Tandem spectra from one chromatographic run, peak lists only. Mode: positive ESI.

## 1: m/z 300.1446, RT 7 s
138.1762 4
206.1393 5
214.9251 4
232.9775 5
238.1960 4
240.0869 32
240.9626 14
247.1364 5
254.2068 4
255.1769 21
258.1370 11
258.9338 8
265.1887 7
272.1782 7
277.0352 6
280.7253 4
282.1100 57
283.0744 100

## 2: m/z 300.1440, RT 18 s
170.0338 5
183.1893 4
220.2594 5
229.0193 5
232.0900 8
238.2379 12
240.0637 25
241.0213 18
255.1375 10
258.1820 6
258.8956 23
264.2650 5
265.2416 4
268.2133 5
272.1427 4
272.8606 7
282.1983 81
283.2154 100

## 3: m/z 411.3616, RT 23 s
109.0403 6
161.1012 7
191.1059 6
253.1143 6
257.2013 7
271.1636 9
275.2463 14
289.2490 9
299.2350 9
309.2404 8
313.3299 8
327.2669 13
351.1604 8
367.0934 10
383.3351 8
393.2746 100
394.2289 25
411.3620 7

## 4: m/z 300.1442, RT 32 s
117.9320 10
146.9972 6
169.1257 5
214.1371 8
228.9178 10
237.2688 7
238.0690 6
244.2098 30
254.2008 19
255.1308 16
258.0171 23
258.7930 26
263.1456 5
264.1226 17
270.0482 14
272.2781 25
282.1697 100
283.1972 80

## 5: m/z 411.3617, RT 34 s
109.1178 5
121.1095 9
123.0905 4
163.2021 5
191.1659 7
215.1640 5
217.1651 4
271.1801 11
275.2930 11
299.2491 5
313.3317 7
327.3194 9
341.2791 6
353.2717 6
367.0387 5
375.2694 4
393.3327 100
394.2283 13

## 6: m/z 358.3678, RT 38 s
246.1444 16
257.1558 9
272.9514 8
282.1219 9
295.1588 15
297.7835 15
298.8440 9
300.1198 19
301.0634 16
302.2856 9
313.2410 14
314.2168 9
315.1031 34
323.2524 15
335.8513 9
340.2178 72
341.2392 100
344.8370 15

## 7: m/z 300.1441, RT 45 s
123.0851 7
135.8745 7
137.1328 20
187.0561 14
198.9305 7
202.1450 7
209.8771 6
240.0280 30
241.0360 29
242.0441 8
254.1804 8
255.1438 15
258.0171 26
258.8699 34
265.1333 24
273.1649 14
282.1252 100
283.1409 68

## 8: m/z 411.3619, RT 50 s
121.1052 6
191.0319 5
231.1713 6
257.1721 6
269.1420 7
271.2196 10
275.2572 17
285.2439 6
295.1904 5
299.0997 11
327.2114 11
341.3594 6
351.1819 11
365.3660 7
369.1879 5
375.4168 5
393.2713 100
394.2389 17

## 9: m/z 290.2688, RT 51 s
121.1307 6
169.0422 7
191.1242 11
200.9558 7
202.0519 31
227.1573 23
228.2120 9
230.0369 12
230.8937 10
234.9804 6
242.2973 29
248.0481 21
248.9924 15
254.3196 15
262.1830 9
263.2012 11
272.1144 48
273.0944 100

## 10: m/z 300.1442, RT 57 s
156.0640 7
186.8615 4
199.2488 6
214.9819 5
236.1844 5
240.2122 23
241.0478 25
241.9860 11
243.1362 9
254.2287 19
255.0948 10
257.9946 8
258.8421 29
265.1944 17
272.2731 5
282.2087 100
283.1095 86
284.9005 7

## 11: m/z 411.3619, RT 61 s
121.0642 8
162.9861 6
177.1786 6
257.1508 6
271.2568 8
275.2228 15
285.0722 7
287.2807 6
299.2151 7
309.1694 7
313.2407 12
327.2452 12
341.2643 7
351.1158 10
366.7867 7
375.3021 8
393.2795 100
394.2574 11

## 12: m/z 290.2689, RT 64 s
122.0339 5
185.0935 4
193.0617 4
202.0268 29
204.9284 5
220.1334 5
227.2299 4
231.1321 27
232.0819 4
234.2054 16
243.2672 13
245.2586 10
248.2667 8
250.1356 7
254.2888 12
254.9893 5
272.1413 48
273.0067 100

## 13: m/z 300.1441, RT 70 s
106.0164 5
125.0703 8
138.0228 10
183.1059 4
213.1642 4
214.8849 4
235.1639 4
239.0636 10
240.1216 22
240.9942 51
254.1054 5
255.2435 17
256.0251 12
265.2552 16
267.9030 15
278.1033 5
282.2341 81
283.1720 100

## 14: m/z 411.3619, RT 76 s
121.1164 5
219.2201 4
253.0893 4
271.2273 6
275.2036 19
285.1315 5
295.2032 5
299.2155 7
313.3166 7
327.2134 10
351.0844 9
352.2776 4
365.3914 5
369.3204 7
375.1988 6
383.3865 6
393.2658 100
394.3385 14

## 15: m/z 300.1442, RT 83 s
165.1647 4
198.1610 4
212.2687 4
224.2029 5
226.1134 3
241.1112 51
255.1816 30
256.0998 8
258.1665 16
258.9664 20
259.9702 5
264.2735 11
267.1458 5
269.3163 4
275.1495 5
283.2573 100
289.0319 6
297.0768 3

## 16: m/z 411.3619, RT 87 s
121.1251 6
191.0531 6
269.2021 5
271.2617 10
275.2365 19
285.2807 5
289.2522 5
297.2521 5
299.2784 8
313.3783 12
327.3016 8
351.3435 10
353.2291 9
365.3106 6
367.4410 4
375.3141 4
393.3303 100
394.3313 9

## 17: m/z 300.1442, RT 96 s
106.0096 5
126.0149 8
142.0947 4
199.0482 9
214.8857 6
229.1834 6
240.1112 31
241.0506 20
241.9865 6
254.0899 8
255.2606 17
258.0529 14
259.0602 20
265.1620 8
268.2100 8
282.1692 95
283.0775 100
288.9800 7

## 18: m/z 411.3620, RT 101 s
121.0833 7
149.1397 5
157.1501 5
163.1041 9
179.0350 6
271.2745 8
275.1727 21
313.1884 7
327.2436 8
341.3336 7
351.2247 20
353.2675 9
355.3215 6
365.2067 5
368.8065 9
393.2405 100
394.2740 11
411.3635 11

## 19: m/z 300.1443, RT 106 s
119.0589 6
151.1704 9
171.0752 6
209.1925 8
240.0262 16
240.9439 21
242.0966 11
254.2277 7
255.1917 28
256.1574 8
258.0963 6
258.8831 28
265.2462 18
270.8310 6
272.2541 5
276.8212 11
282.0705 75
283.1038 100

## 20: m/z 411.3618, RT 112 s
121.0340 8
161.0375 5
191.1727 5
257.1523 8
271.1883 12
273.1062 7
275.2109 13
285.2354 5
289.2094 8
313.1453 9
327.2978 6
341.3390 8
351.0988 15
369.0031 6
375.3247 6
383.1873 8
393.2859 100
394.2384 21

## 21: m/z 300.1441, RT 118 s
143.1805 5
160.1346 6
225.1631 13
226.2170 20
228.1795 5
229.0526 8
239.2711 8
241.1761 11
242.1786 23
243.0545 7
255.1805 21
258.1147 10
258.9876 18
268.2865 7
272.1790 8
281.2564 4
282.2334 92
283.2126 100

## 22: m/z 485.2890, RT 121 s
133.0275 100
147.1226 11
168.9253 18
187.0468 6
279.1932 5
291.2404 7
315.2379 7
333.2229 17
335.2306 13
351.2343 33
359.1904 20
403.1547 8
425.2283 12
426.3894 7
440.8135 15
449.3548 9
467.1945 45
468.4050 24

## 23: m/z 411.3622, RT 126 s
121.0396 6
175.0121 7
177.1611 5
189.1827 5
252.9893 6
271.1837 11
273.1308 6
275.2827 15
285.2064 8
313.2411 8
327.2614 10
341.3735 6
351.2252 10
369.4125 5
375.4480 8
383.3261 9
393.2760 100
394.2532 17

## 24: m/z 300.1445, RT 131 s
129.9503 6
189.0923 4
200.1668 5
205.0656 6
226.2506 5
240.9821 27
242.0852 10
243.1225 7
251.0359 5
254.1437 7
255.2976 7
256.0563 12
258.8104 10
267.9888 5
272.0550 5
282.1770 100
283.2300 69
295.0909 9

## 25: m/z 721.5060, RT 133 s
581.4055 7
619.2989 5
640.4627 4
645.3776 6
653.2324 13
658.4431 8
659.3539 6
661.4025 4
663.4110 12
676.4257 8
677.3229 11
678.3842 6
685.5244 13
686.4266 7
689.3645 12
690.3073 4
703.3803 100
704.3640 28

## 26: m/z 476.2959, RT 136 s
228.1305 5
229.1221 11
395.2552 11
400.2448 6
413.2148 27
417.3658 8
418.3163 43
430.3583 7
431.3196 19
432.2401 11
440.2007 9
441.2330 11
444.3232 11
448.2032 8
457.2522 12
458.2249 100
459.2852 64
460.2130 5

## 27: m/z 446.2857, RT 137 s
344.2213 3
365.2354 6
382.2878 3
383.2618 16
386.3173 5
387.2475 7
388.2584 37
400.2651 8
401.1917 13
402.2598 6
410.1970 16
411.1090 9
414.1050 9
418.3110 5
428.2384 100
429.1783 30
432.0402 4

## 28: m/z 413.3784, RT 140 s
226.1450 5
311.1938 3
325.2274 7
327.2097 6
329.2063 7
343.2370 14
345.1961 10
353.2119 4
355.2381 4
357.2129 6
367.2555 8
369.2822 5
371.2469 6
377.1992 11
385.2599 6
395.2368 100
396.1896 10

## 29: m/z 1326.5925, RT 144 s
327.0075 38
345.1659 35
413.0154 40
431.1277 92
499.3031 30
517.1989 100
603.3224 92
671.4097 31
689.3409 85
757.4449 29
775.3391 80
861.4862 49
947.5427 40
1033.6866 54
1119.6294 31
1205.6312 53
1291.5981 76
1308.7789 26

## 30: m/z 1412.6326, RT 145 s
327.1013 38
345.1048 45
412.9167 36
431.1665 81
517.3207 90
585.3378 39
603.1982 100
671.0424 43
689.2195 90
757.2645 35
775.3522 61
861.4822 68
947.6195 47
1033.5085 36
1119.5165 51
1205.6610 43
1291.4462 60
1377.6777 61

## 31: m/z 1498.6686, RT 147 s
327.0678 32
413.2723 26
431.1362 64
499.1503 54
517.2438 74
585.2632 34
603.3466 100
670.7610 24
671.4081 28
689.3628 79
757.3187 45
775.4042 47
861.4218 37
947.5979 40
1033.6012 27
1119.6890 30
1291.8042 30
1463.9086 49

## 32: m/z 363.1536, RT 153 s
225.9603 4
261.0876 5
275.1154 3
279.1453 8
287.1316 4
289.0957 5
293.0361 6
294.0344 11
295.0699 8
302.9905 4
305.0694 4
307.0943 5
317.1593 5
319.2324 3
327.1358 9
329.1679 4
344.1554 16
345.1732 100

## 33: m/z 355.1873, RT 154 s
123.1032 3
193.0960 5
209.0638 5
223.1840 7
231.0471 26
267.0865 16
269.1093 23
273.0807 5
281.1578 7
285.1166 12
287.1018 50
295.1535 6
299.0997 87
323.1409 7
327.2195 43
337.1653 100

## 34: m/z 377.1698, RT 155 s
239.9512 11
263.1403 5
275.0297 9
293.1270 4
303.0949 7
307.0457 11
308.0381 14
317.1570 7
319.0548 6
321.0888 10
331.1367 11
333.2543 6
341.1614 10
343.1913 14
345.1372 9
347.1546 4
349.1884 5
359.1667 100

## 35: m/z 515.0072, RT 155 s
104.9919 29
186.9951 100
268.9979 52

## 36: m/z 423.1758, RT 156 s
187.0107 10
199.0129 12
259.1447 11
269.0361 15
293.0424 10
308.9953 17
341.1165 33
349.0883 9
353.1288 9
354.0970 19
363.2145 21
365.2202 8
377.2117 7
379.1927 8
387.2307 12
391.1992 24
405.1826 100
406.1729 12

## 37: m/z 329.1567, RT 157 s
95.1050 3
123.0012 9
136.9913 31
138.0242 5
164.9962 4
181.0262 26
182.9967 36
195.0705 5
197.0044 33
237.0480 6
239.0448 8
246.9714 100
255.0810 85
259.1109 4
269.1249 3
301.1854 6
311.1172 20
312.1841 4

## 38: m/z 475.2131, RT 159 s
197.0089 7
255.1231 8
269.0771 12
285.1520 8
327.0868 10
345.1221 10
387.1836 43
389.2238 18
393.0823 27
401.2640 18
415.1911 14
417.2922 10
431.3150 9
439.2403 13
443.1920 63
456.2477 11
457.2343 100
458.1798 10

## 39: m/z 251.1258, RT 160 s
123.1120 5
163.0519 8
175.0975 6
191.0883 7
193.0073 82
194.9808 95
205.0226 12
207.0432 5
209.1255 18
215.0543 10
223.1397 7
233.0612 100

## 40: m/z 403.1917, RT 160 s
123.0414 58
137.0572 47
138.0651 7
151.0728 8
179.0676 10
181.0833 29
183.0625 31
195.0990 22
197.0782 81
211.0939 38
255.1200 100
269.1357 8
271.1146 35
329.1566 63
359.1826 6
367.1532 8
371.1400 9
385.1616 34

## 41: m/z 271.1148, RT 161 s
104.9922 3
123.0414 15
125.0206 7
132.9871 3
137.0572 12
138.0653 3
139.0728 5
181.0835 7
183.0622 4
197.0783 69
239.1305 2
253.1212 3
271.1145 100

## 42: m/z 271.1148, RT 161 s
123.0410 9
124.9724 8
136.9855 29
139.0655 3
181.0344 5
183.0354 5
195.1741 3
197.0573 100
211.1528 3
225.0704 8
235.1927 4
238.1844 3
239.1026 3
243.1968 4
253.1319 26
254.2286 4

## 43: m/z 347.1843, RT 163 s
191.1428 5
203.0700 8
217.1219 20
235.1325 8
245.1172 5
259.1325 34
261.1118 22
273.1116 28
277.1431 18
279.1220 7
283.1687 5
287.1274 10
293.1534 7
301.1790 9
305.1381 12
311.1638 31
329.1743 85
347.1820 100

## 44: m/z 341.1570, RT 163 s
123.0414 11
137.0573 8
181.0833 15
183.0625 25
193.0833 19
197.0783 8
209.0782 45
209.1149 4
211.0939 3
215.1061 4
249.1094 4
253.1046 4
253.1409 3
257.1169 5
267.1197 11
285.1101 3
323.1646 7
341.1555 100

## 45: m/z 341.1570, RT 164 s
123.0025 11
137.0038 23
181.1376 24
183.0086 33
193.0345 60
197.0302 14
209.0336 88
211.0493 12
223.0478 20
235.0482 11
249.1425 13
253.0742 26
267.1048 49
281.1640 19
285.0815 15
309.0748 30
313.1625 11
323.1342 100

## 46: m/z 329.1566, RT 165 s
95.1112 5
123.0476 9
136.9991 35
138.0612 5
181.0834 24
183.0185 35
195.0649 5
197.0206 28
237.0958 8
239.0361 12
246.9513 39
255.0716 100
259.0788 10
269.0740 4
273.0477 5
301.1438 4
311.1211 26
312.1648 4

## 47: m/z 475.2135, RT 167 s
253.0929 8
255.1548 10
269.0886 10
313.1805 7
327.0562 9
345.1978 7
387.2414 33
389.1023 11
393.1709 15
401.1125 17
415.1713 24
431.2149 8
439.3004 15
443.2671 33
444.2902 7
456.3264 9
457.2176 100
458.2136 12

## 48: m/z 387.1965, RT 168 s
123.0415 8
137.0572 3
138.0650 4
181.0833 14
183.0625 28
195.0285 4
195.0989 16
197.0782 8
217.0471 4
249.0755 3
255.1201 58
313.1616 4
318.1068 5
325.1771 5
343.1875 3
351.1560 3
369.1662 25
387.2018 100

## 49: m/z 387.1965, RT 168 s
181.0519 9
182.9976 12
195.0474 10
197.0210 4
255.0892 48
313.1596 8
315.0974 4
318.0881 4
325.1577 10
327.1317 4
329.0456 5
341.1971 3
343.1752 21
351.1275 5
355.1491 4
369.1373 100
370.1766 4

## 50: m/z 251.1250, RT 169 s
109.1263 4
117.0263 8
123.1094 4
125.0612 4
135.0336 3
163.1299 8
175.0829 10
179.0354 3
189.0555 5
191.0916 10
193.0096 94
194.9563 29
205.0838 10
209.0133 22
215.0906 10
219.0096 7
223.1388 8
233.0801 100

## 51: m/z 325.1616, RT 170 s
171.1057 15
179.0270 9
181.0427 17
183.0034 18
193.0201 76
207.0498 20
209.0043 8
237.0629 31
247.1001 7
251.0933 28
265.1459 33
267.1673 20
279.1198 9
289.1614 12
290.1683 21
293.0932 18
307.1474 100
308.1888 30

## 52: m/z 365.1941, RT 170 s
194.1388 8
235.1130 5
251.1935 4
259.0808 16
277.0935 16
281.0806 4
291.1048 4
293.0602 4
303.1556 14
305.1170 10
307.1180 8
319.1605 6
321.1707 11
329.1884 16
333.2495 7
346.2394 17
347.1912 100
348.1515 5

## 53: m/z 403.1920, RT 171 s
123.0414 46
137.0571 40
138.0650 7
151.0728 9
179.0677 8
181.0832 17
183.0625 30
195.0989 16
197.0781 72
197.1143 5
211.0937 33
255.1199 100
260.9577 6
269.1357 8
271.1145 26
329.1566 66
385.1659 8
385.1960 9

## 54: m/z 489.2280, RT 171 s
255.0380 11
267.0639 6
269.0242 7
283.0641 12
297.1274 7
329.0759 7
341.1332 8
357.1714 9
401.2163 12
415.1640 17
429.1829 22
431.1435 6
445.2332 9
453.2610 18
457.2281 40
470.2951 11
471.2345 100
472.2332 10

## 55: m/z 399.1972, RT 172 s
123.0413 11
137.0571 6
181.0833 11
183.0626 9
193.0833 38
195.0989 12
197.0782 6
207.0990 17
209.0782 6
251.1249 14
255.1200 37
256.9642 100
267.1198 28
274.9748 6
325.1606 7
327.1922 6
381.1672 14
381.2412 11

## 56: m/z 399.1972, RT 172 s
181.1059 7
193.0604 20
195.0502 9
207.0897 7
251.0910 23
255.0709 36
256.9108 10
267.0756 26
311.1363 17
325.1552 20
339.1576 13
341.1973 6
353.2700 7
355.2047 16
363.1906 8
367.2094 14
381.2136 100
382.2440 7

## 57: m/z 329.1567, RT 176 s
123.0413 10
137.0572 25
138.0648 5
165.0520 4
181.0833 11
183.0625 28
197.0781 21
217.1220 8
239.0883 5
255.1199 56
259.1325 17
273.1115 6
283.1695 5
287.1638 4
301.1786 4
311.0918 4
311.1639 35
329.1527 100

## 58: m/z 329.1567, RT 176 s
136.9809 21
138.0589 5
180.9913 12
183.0448 28
196.9832 18
237.1859 4
239.0204 9
255.0610 69
259.0703 19
269.0518 8
271.1019 5
273.0505 11
283.1542 10
287.0801 14
293.1019 10
301.1641 10
311.0909 100
312.1258 15

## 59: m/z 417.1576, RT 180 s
293.0300 6
329.1768 5
331.0953 15
339.1437 5
347.1902 3
349.1069 36
355.1732 8
357.1021 49
358.1228 4
361.1092 15
371.2439 3
373.1883 12
375.0551 12
381.1918 25
398.2687 13
399.2165 100
400.2062 4

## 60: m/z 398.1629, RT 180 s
245.0842 21
256.9640 60
263.0945 11
271.0651 6
289.0739 56
307.0846 38
325.0940 7
327.1935 8
328.1960 9
329.1434 13
330.1779 25
334.1860 7
357.1362 100
366.2119 10
375.1469 70
379.2258 11
380.2306 15
393.1579 18

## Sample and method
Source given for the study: soil microbial community
MS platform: LTQ Orbitrap Velos Pro
Preparation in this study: Soil extracted with MPLEx (chloroform/methanol/water); lipid layer analysed by reversed-phase LC-MS/MS (CSH C18, 34 min gradient) on an LTQ Orbitrap Velos Pro, positive mode, HCD and CID.
Time: 180 min after wet-up
Treatment: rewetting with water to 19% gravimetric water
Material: arid grassland soil
Method: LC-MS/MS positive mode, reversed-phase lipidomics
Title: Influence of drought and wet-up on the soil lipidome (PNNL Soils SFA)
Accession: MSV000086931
